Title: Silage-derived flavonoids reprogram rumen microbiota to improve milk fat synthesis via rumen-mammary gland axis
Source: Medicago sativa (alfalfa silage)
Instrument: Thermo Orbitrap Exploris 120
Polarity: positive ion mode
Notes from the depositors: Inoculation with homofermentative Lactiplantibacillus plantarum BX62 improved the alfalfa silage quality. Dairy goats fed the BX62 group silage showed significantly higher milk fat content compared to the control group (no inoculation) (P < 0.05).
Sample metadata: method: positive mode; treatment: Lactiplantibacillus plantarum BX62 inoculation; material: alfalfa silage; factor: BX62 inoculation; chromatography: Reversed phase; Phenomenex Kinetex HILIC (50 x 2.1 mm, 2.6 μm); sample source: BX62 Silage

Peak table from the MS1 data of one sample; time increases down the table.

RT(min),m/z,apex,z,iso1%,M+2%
2.55,182.0810,1.3e6,-,-,-
2.55,262.1654,1.2e6,-,-,-
2.56,273.1809,4.6e6,1,14,-
2.56,627.2305,1.5e6,1,37,-
2.57,342.2387,2.4e6,-,-,-
2.57,289.1117,1.9e6,-,-,-
2.57,298.0969,1.7e6,-,-,-
2.57,561.2522,8.2e6,1,25,6
2.57,209.1535,5.9e6,1,14,-
2.57,556.2968,5.6e6,1,29,-
2.57,543.1687,2.6e6,1,21,-
2.57,521.1868,2.6e6,1,23,-
2.57,405.1062,2.0e6,1,18,-
2.57,577.2259,1.3e6,1,25,-
2.57,640.2115,1.3e6,1,35,-
2.58,263.1390,9.5e6,1,16,-
2.58,138.0549,2.0e6,-,-,-
2.58,408.2252,1.6e6,1,20,-
2.59,306.1911,2.5e6,1,19,-
2.59,215.1252,2.4e6,-,-,-
2.59,227.1034,1.5e6,-,-,-
2.60,494.2139,1.3e6,1,27,-
2.60,265.1159,5.1e6,-,-,-
2.60,220.1192,1.7e6,-,-,-
2.61,211.1304,9.5e6,1,10,-
2.61,153.1273,6.5e6,1,11,-
2.61,257.1859,3.2e6,1,17,-
2.61,267.1203,3.2e6,1,11,-
2.61,193.0859,1.7e6,-,-,-
2.61,334.1398,1.3e6,-,-,-
2.61,250.1298,3.4e6,-,-,-
2.61,295.0924,1.6e6,-,-,-
2.61,337.1389,1.3e6,-,-,-
2.62,318.1812,8.3e6,1,19,-
2.62,197.0807,5.3e6,1,10,-
2.62,311.1466,3.2e6,1,16,-
2.62,597.1817,2.8e6,1,31,-
2.62,395.0953,1.4e6,-,-,-
2.62,251.1139,1.3e6,-,-,-
2.63,196.0943,7.5e6,1,8,-
